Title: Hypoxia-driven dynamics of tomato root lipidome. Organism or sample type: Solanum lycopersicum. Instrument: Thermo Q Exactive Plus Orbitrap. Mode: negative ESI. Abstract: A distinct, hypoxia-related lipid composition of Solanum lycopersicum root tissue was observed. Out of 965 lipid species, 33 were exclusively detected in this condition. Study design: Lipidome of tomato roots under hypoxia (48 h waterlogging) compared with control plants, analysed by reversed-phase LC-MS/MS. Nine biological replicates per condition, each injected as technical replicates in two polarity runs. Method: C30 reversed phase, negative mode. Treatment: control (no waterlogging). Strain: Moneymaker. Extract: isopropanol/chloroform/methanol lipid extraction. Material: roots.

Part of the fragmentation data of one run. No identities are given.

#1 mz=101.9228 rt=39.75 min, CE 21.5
#peak_mz;rel_int
99.9244;9999
101.9228;5561

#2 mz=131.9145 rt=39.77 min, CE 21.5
#peak_mz;rel_int
99.9245;520
100.9321;614
115.9194;9999

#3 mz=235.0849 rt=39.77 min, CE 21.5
#peak_mz;rel_int
90.9320;3692
102.9327;2811
103.9190;3460
134.8938;3789
145.0155;9999
146.9586;6042
199.8501;8047

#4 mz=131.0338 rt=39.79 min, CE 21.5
#peak_mz;rel_int
68.9251;360
79.9679;352
85.0644;778
87.0436;1905
98.9376;746
99.9245;2495
113.9249;9999
131.0333;1246

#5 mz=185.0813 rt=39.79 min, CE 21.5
#peak_mz;rel_int
52.9865;975
99.9241;2092
103.1366;873
103.9432;1315
125.0962;1748
140.8990;9086
141.0909;9999
156.8937;9940
185.0820;6220

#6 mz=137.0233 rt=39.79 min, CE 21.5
#peak_mz;rel_int
58.0421;1876
93.0332;9999
98.9569;1799
131.1088;2307
133.8344;1984
137.0233;6911

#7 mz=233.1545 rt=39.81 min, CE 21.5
#peak_mz;rel_int
83.0486;174
187.0275;106
188.9421;308
233.1543;9999

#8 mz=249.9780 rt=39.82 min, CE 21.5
#peak_mz;rel_int
65.8269;1284
70.4536;9999
77.3450;1397
103.9187;2259
119.2980;1478
135.6088;1555

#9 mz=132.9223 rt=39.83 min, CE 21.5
#peak_mz;rel_int
100.9322;818
115.9194;9999
116.9197;443
132.9223;1947

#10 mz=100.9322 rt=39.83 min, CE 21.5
#peak_mz;rel_int
99.9243;2641
100.8998;54
100.9247;2003
100.9322;9999

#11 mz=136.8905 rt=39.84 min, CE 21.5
#peak_mz;rel_int
50.9147;195
93.0332;952
136.8906;9999

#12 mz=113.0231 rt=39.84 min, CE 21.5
#peak_mz;rel_int
68.9943;9999

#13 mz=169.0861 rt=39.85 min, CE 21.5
#peak_mz;rel_int
71.0486;708
115.0520;392
125.0593;691
125.0959;9999
157.8937;413
169.0862;3479

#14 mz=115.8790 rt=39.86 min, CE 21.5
#peak_mz;rel_int
70.9053;773
99.9244;9999

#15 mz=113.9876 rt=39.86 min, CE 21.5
#peak_mz;rel_int
68.9943;9999
69.9977;8392
76.0351;700
97.9299;9291
113.9877;2618

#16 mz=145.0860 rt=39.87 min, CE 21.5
#peak_mz;rel_int
83.0488;254
99.9244;514
100.9322;8110
101.9322;1006
115.9194;9999
116.9197;1028
116.9275;408

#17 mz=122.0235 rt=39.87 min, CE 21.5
#peak_mz;rel_int
68.0647;1202
76.8857;945
94.0284;2824
122.0233;9999

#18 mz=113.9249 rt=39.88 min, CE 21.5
#peak_mz;rel_int
68.9943;1020
69.9976;945
85.9739;79
86.9104;74
97.9299;1200
113.9249;9999

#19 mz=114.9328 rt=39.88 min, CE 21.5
#peak_mz;rel_int
68.9942;390
97.9300;1063
99.9244;7646
114.9328;9999

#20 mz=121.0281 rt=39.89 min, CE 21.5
#peak_mz;rel_int
54.3234;333
63.7615;374
70.4816;1927
81.2130;332
108.9980;340
121.0283;9999

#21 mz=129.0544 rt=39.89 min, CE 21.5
#peak_mz;rel_int
80.0182;2724
83.0490;2749
84.9838;3086
85.0280;4240
99.9243;9999
129.0546;4172

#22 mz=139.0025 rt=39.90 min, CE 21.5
#peak_mz;rel_int
111.0074;7773
139.0028;9999

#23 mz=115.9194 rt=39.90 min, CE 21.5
#peak_mz;rel_int
70.9203;97
70.9245;68
99.9244;1227
115.9194;9999

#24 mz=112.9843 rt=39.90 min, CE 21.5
#peak_mz;rel_int
68.9943;9999
112.9843;1027

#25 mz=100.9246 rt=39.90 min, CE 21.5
#peak_mz;rel_int
71.0118;469
100.9247;9999

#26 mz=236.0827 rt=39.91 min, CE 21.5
#peak_mz;rel_int
91.9298;4575
103.9188;4665
107.9255;1360
145.9293;1618
174.0082;3203
176.0251;7031
178.0402;9999
190.9279;1701
199.8501;1401
236.0825;3869

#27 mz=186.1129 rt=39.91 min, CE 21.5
#peak_mz;rel_int
70.0641;373
71.0415;1460
92.0002;328
99.9245;422
125.0958;7758
142.8970;1396
158.8920;1968
186.1128;9999

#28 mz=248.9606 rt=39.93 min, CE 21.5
#peak_mz;rel_int
54.6208;1694
70.8121;9999
112.9842;3452

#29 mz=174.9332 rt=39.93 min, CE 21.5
#peak_mz;rel_int
118.9651;247
146.9601;9999

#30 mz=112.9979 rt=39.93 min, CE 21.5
#peak_mz;rel_int
68.9943;9999

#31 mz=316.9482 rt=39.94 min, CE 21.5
#peak_mz;rel_int
65.1122;1180
70.4795;9999
84.8413;1282
97.2658;1525
101.5229;1141
102.9890;1148
108.1671;1178
122.0474;1216
126.6329;1257
130.3738;1345

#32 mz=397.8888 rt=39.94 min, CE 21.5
#peak_mz;rel_int
252.2030;8925
267.8260;9286
287.8152;9755
340.3828;9999

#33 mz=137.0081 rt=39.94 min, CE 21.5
#peak_mz;rel_int
55.0042;2460
58.0901;2233
61.9535;2217
93.0330;9999
108.0203;3291

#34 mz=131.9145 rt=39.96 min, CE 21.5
#peak_mz;rel_int
99.9244;671
100.9323;627
115.9194;9999

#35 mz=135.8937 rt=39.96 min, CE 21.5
#peak_mz;rel_int
71.0107;2883
82.1124;543
99.9243;754
135.8936;9999

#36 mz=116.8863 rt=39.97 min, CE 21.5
#peak_mz;rel_int
99.9244;9999
100.9246;1418

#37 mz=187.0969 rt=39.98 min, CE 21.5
#peak_mz;rel_int
70.0132;453
70.0174;1318
113.9249;325
125.0958;5053
126.0991;279
142.8969;736
143.8978;715
158.8918;854
159.8925;1346
187.0969;9999

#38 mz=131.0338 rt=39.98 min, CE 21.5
#peak_mz;rel_int
70.0064;837
70.0106;3437
85.0276;442
85.0644;961
87.0437;2168
98.9375;561
99.9244;2932
113.0233;470
113.9249;9999
131.0336;983

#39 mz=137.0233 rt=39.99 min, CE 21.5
#peak_mz;rel_int
90.9389;1441
93.0332;7968
100.0379;1883
122.1206;1660
137.0237;9999

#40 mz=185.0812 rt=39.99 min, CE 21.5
#peak_mz;rel_int
99.9243;1133
123.0806;1023
125.0960;1869
140.8986;5507
141.0908;9999
156.8938;8964
185.0814;5956

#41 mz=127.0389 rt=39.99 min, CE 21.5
#peak_mz;rel_int
71.0256;5151
71.0299;9999
83.0488;7485
127.0388;3305

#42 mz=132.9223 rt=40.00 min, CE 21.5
#peak_mz;rel_int
100.9322;1033
115.9194;9999
116.9195;410
132.9222;1905

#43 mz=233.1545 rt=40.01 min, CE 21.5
#peak_mz;rel_int
83.0486;158
155.0989;121
188.9416;297
233.1543;9999

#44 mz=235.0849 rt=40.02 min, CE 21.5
#peak_mz;rel_int
90.9319;9257
103.9189;3505
128.9845;6839
134.8932;3817
145.0155;9999
146.9584;7133
199.8499;9340

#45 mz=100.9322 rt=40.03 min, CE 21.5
#peak_mz;rel_int
99.9244;3051
100.9247;2344
100.9322;9999
100.9646;60

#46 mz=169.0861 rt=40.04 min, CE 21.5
#peak_mz;rel_int
71.0487;801
75.9705;406
97.0642;514
122.9741;437
123.0804;716
125.0597;985
125.0959;9999
169.0862;4267

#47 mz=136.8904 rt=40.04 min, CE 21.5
#peak_mz;rel_int
52.9931;200
93.0332;828
136.8905;9999

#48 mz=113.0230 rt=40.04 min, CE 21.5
#peak_mz;rel_int
68.9943;9999

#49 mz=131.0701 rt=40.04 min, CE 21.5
#peak_mz;rel_int
63.9237;382
85.0645;933
87.0435;2495
98.9376;657
99.9243;4453
113.0238;391
113.9249;9999
131.0702;1522

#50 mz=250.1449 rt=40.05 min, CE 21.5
#peak_mz;rel_int
78.9431;335
87.9250;339
94.8559;289
103.9189;565
204.9810;384
250.1446;9999

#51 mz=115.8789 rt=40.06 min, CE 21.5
#peak_mz;rel_int
70.6464;1146
99.9243;9999
115.8792;621

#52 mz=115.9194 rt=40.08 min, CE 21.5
#peak_mz;rel_int
99.9243;1146
115.9194;9999

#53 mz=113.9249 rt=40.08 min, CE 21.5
#peak_mz;rel_int
68.9943;963
69.9976;765
97.9299;1167
113.9249;9999

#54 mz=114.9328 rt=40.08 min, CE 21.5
#peak_mz;rel_int
68.9942;342
97.9300;1023
99.9244;8471
114.9328;9999

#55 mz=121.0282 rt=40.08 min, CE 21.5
#peak_mz;rel_int
68.4957;391
69.5995;2405
69.6038;2844
80.3038;360
94.0283;338
121.0282;9999

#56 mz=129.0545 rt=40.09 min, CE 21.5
#peak_mz;rel_int
84.9370;2588
84.9836;4851
85.0282;6796
99.9243;9999
129.0544;8007

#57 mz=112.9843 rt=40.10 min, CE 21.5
#peak_mz;rel_int
68.9943;9999
112.9842;960

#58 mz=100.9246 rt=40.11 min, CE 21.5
#peak_mz;rel_int
71.0082;267
71.0124;342
100.9247;9999

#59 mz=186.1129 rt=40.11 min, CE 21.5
#peak_mz;rel_int
60.0358;275
72.9154;275
99.9244;431
116.9279;339
125.0959;5751
142.8972;863
158.8923;1284
186.1128;9999

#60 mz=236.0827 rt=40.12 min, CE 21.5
#peak_mz;rel_int
88.0028;1372
91.9299;3952
103.9190;4323
145.9291;2193
174.0086;3425
176.0241;6718
178.0404;9999
199.8509;1308
234.1676;1409
236.0833;2398

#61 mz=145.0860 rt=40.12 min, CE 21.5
#peak_mz;rel_int
69.9016;674
69.9059;460
99.9244;553
100.9322;7167
101.0594;221
101.9324;821
115.9194;9999
116.9196;1097
116.9273;450

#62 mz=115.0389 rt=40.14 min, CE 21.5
#peak_mz;rel_int
68.9942;414
97.9299;934
99.9243;9999

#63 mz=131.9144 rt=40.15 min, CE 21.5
#peak_mz;rel_int
99.9243;539
100.9323;630
115.9194;9999

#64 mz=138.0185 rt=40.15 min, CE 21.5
#peak_mz;rel_int
58.9268;522
66.0305;477
108.0203;1018
138.0185;9999

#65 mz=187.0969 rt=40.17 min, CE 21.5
#peak_mz;rel_int
70.0144;1476
113.9252;279
115.9192;369
125.0959;4751
126.0994;278
142.8971;603
143.8980;720
158.8924;1151
159.8930;1214
187.0969;9999

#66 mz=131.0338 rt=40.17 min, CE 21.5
#peak_mz;rel_int
85.0643;855
87.0437;2827
88.0390;435
98.9373;561
99.9244;3720
113.0231;606
113.9249;9999
131.0333;1369

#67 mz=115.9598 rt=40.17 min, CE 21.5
#peak_mz;rel_int
70.0088;2335
99.9243;9999
115.9564;477

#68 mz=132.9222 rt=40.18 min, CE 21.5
#peak_mz;rel_int
100.9322;1027
115.9194;9999
116.9195;533
132.9223;1824

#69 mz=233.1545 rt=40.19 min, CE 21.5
#peak_mz;rel_int
83.0486;195
106.9270;110
188.9418;219
233.1543;9999

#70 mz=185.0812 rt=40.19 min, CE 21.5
#peak_mz;rel_int
56.9289;843
99.9245;1267
125.0958;2387
140.8987;6933
141.0537;1233
141.0907;9999
156.8941;9003
185.0809;6645

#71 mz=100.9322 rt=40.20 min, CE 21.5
#peak_mz;rel_int
99.9243;2929
100.8961;68
100.9023;54
100.9247;2455
100.9322;9999
100.9652;79

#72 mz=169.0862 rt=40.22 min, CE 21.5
#peak_mz;rel_int
62.0039;417
71.0487;746
97.0649;503
123.0799;428
125.0959;9999
126.0995;528
141.0902;387
169.0862;4294

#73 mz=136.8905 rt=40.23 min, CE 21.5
#peak_mz;rel_int
70.9207;603
70.9248;372
93.0331;918
136.8905;9999

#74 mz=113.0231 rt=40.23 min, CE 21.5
#peak_mz;rel_int
68.9943;9999

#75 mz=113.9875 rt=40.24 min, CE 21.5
#peak_mz;rel_int
68.0064;575
68.9942;9205
69.9975;7090
86.8683;688
97.9299;9999
113.9878;1110

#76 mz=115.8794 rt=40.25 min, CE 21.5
#peak_mz;rel_int
71.0085;682
99.9243;9999

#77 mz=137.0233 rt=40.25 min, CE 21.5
#peak_mz;rel_int
55.9579;1960
67.0480;2050
68.0488;2223
84.0506;1982
93.0330;9227
137.0233;9999

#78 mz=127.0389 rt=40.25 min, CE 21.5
#peak_mz;rel_int
54.1504;1538
55.4609;1753
68.2057;1509
70.5664;9999
83.0488;4057
96.6431;1650
127.0386;2893

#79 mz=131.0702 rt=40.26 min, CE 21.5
#peak_mz;rel_int
85.0643;871
87.0436;2071
98.9380;527
99.9243;3171
113.9249;9999
131.0699;1310

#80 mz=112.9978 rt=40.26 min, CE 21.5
#peak_mz;rel_int
68.9942;9999

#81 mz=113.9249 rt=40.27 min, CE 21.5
#peak_mz;rel_int
51.9906;74
68.9943;947
69.9976;835
77.9374;68
97.9299;1177
113.9249;9999

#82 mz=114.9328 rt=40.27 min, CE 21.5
#peak_mz;rel_int
68.9941;440
97.9299;1167
99.9243;9086
114.9327;9999

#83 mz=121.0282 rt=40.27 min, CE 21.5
#peak_mz;rel_int
94.0285;337
121.0282;9999

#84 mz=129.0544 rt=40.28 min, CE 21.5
#peak_mz;rel_int
84.9836;5551
85.0278;5283
99.9243;9999
101.0227;3769
124.1355;2379
129.0549;5566

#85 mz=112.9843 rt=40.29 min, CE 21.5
#peak_mz;rel_int
68.9943;9999
112.9843;1075

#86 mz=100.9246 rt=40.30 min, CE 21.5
#peak_mz;rel_int
99.9244;3296
100.8967;66
100.9026;54
100.9247;2727
100.9322;9999
100.9645;78
101.0226;50

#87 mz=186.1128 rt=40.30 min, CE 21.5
#peak_mz;rel_int
70.9757;1011
70.9797;700
98.0785;346
106.0148;353
125.0959;6596
142.8969;893
158.8925;1842
186.1127;9999

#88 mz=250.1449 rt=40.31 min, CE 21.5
#peak_mz;rel_int
85.8824;352
103.9188;787
170.1302;401
204.9796;464
250.1447;9999

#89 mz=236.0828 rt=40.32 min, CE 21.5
#peak_mz;rel_int
91.9300;1965
103.9189;5122
107.0831;1369
107.9259;1422
174.0090;2084
176.0242;7699
178.0399;9999
192.9248;1360
200.8516;1460
236.0834;2898

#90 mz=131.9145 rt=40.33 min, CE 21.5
#peak_mz;rel_int
99.9243;682
100.9322;653
115.9194;9999

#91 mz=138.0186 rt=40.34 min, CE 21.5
#peak_mz;rel_int
93.0158;501
108.0203;818
111.0074;672
138.0185;9999

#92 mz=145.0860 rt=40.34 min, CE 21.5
#peak_mz;rel_int
71.0126;499
99.9241;575
100.9322;7582
101.9323;883
115.9194;9999
116.9193;970
116.9272;515

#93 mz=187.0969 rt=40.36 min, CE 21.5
#peak_mz;rel_int
70.0127;310
70.0169;1337
115.9196;353
125.0959;4250
126.0993;260
142.8970;732
143.8980;725
158.8920;547
159.8929;1326
187.0970;9999

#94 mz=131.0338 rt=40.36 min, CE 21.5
#peak_mz;rel_int
87.0438;2018
99.9244;2514
113.9249;9999
115.9351;368
131.0336;1101

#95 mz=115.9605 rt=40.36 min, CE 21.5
#peak_mz;rel_int
70.0068;1217
70.0111;777
99.9244;9999
115.9599;498

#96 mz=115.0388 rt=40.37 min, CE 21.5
#peak_mz;rel_int
68.9942;429
71.0434;274
71.0480;336
97.9299;1048
99.9244;9999

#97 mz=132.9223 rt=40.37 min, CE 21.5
#peak_mz;rel_int
100.9322;931
115.9194;9999
116.9196;324
132.9222;2037

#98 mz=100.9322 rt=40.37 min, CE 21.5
#peak_mz;rel_int
99.9244;2756
100.9022;63
100.9247;2268
100.9322;9999
100.9656;61

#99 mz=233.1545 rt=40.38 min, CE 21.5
#peak_mz;rel_int
73.1011;92
83.0486;161
171.9570;98
188.9421;203
233.1543;9999

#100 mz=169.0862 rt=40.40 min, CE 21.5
#peak_mz;rel_int
71.0486;667
91.8586;388
125.0596;1027
125.0959;9999
169.0864;3982

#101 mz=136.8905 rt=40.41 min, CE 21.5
#peak_mz;rel_int
62.0810;242
93.0331;1371
136.8905;9999

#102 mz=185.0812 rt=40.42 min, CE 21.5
#peak_mz;rel_int
50.9540;854
99.9244;2168
123.0806;1658
125.0959;2646
140.8988;6484
141.0909;9999
142.9099;1039
156.8938;8456
185.0809;7719

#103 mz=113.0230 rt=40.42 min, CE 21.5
#peak_mz;rel_int
68.9943;9999

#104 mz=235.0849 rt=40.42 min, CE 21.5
#peak_mz;rel_int
70.9471;3151
90.9322;4303
103.9191;3353
134.8935;4659
145.0156;9999
145.9304;3157
146.9584;6423
183.1956;3226
199.8503;7436

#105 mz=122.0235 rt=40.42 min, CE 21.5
#peak_mz;rel_int
51.9844;906
77.0183;906
79.0062;940
94.0284;2800
103.9016;1028
122.0237;9999

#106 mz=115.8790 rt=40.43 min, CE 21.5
#peak_mz;rel_int
70.9017;1103
99.9243;9999

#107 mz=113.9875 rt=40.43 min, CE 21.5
#peak_mz;rel_int
68.9943;8799
69.9976;7363
96.9153;671
97.9299;9999
113.9876;1431

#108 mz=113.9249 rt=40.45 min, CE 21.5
#peak_mz;rel_int
68.9942;929
69.9976;901
82.0933;66
86.8915;68
97.9299;1147
113.9249;9999

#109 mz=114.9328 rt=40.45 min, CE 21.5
#peak_mz;rel_int
68.9941;215
71.0486;168
97.9299;1045
99.9243;7612
114.9327;9999

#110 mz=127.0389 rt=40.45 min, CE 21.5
#peak_mz;rel_int
50.6933;3195
57.6594;3364
71.1804;3376
71.1876;9999
71.1913;8573
71.1946;3440
81.2610;3623
83.0487;8295
94.6777;3213
109.4294;3383

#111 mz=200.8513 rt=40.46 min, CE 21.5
#peak_mz;rel_int
99.9243;9999
112.9387;809
156.8938;1830

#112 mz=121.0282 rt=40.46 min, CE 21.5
#peak_mz;rel_int
94.0283;646
100.0498;356
100.9248;374
121.0282;9999

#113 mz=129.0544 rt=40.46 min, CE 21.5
#peak_mz;rel_int
55.9234;2673
84.9372;3628
84.9837;7548
85.0281;6572
99.9244;9999
129.0547;3706

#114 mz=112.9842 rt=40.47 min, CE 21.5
#peak_mz;rel_int
68.9942;9999
112.9842;976

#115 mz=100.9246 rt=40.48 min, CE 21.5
#peak_mz;rel_int
99.9244;3435
100.8977;69
100.9247;2927
100.9322;9999
100.9633;50

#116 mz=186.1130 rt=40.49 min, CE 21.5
#peak_mz;rel_int
70.9794;1388
123.0667;317
125.0959;6987
142.0952;419
142.8971;835
158.8917;1560
186.1126;9999

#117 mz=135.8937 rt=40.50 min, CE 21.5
#peak_mz;rel_int
66.4419;573
69.4886;613
70.4292;5131
70.4326;726
99.9246;1173
101.6926;588
135.8936;9999

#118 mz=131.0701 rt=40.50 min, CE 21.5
#peak_mz;rel_int
85.0645;1141
87.0437;2396
98.9377;480
99.9245;4240
113.9248;9999
131.0703;1950
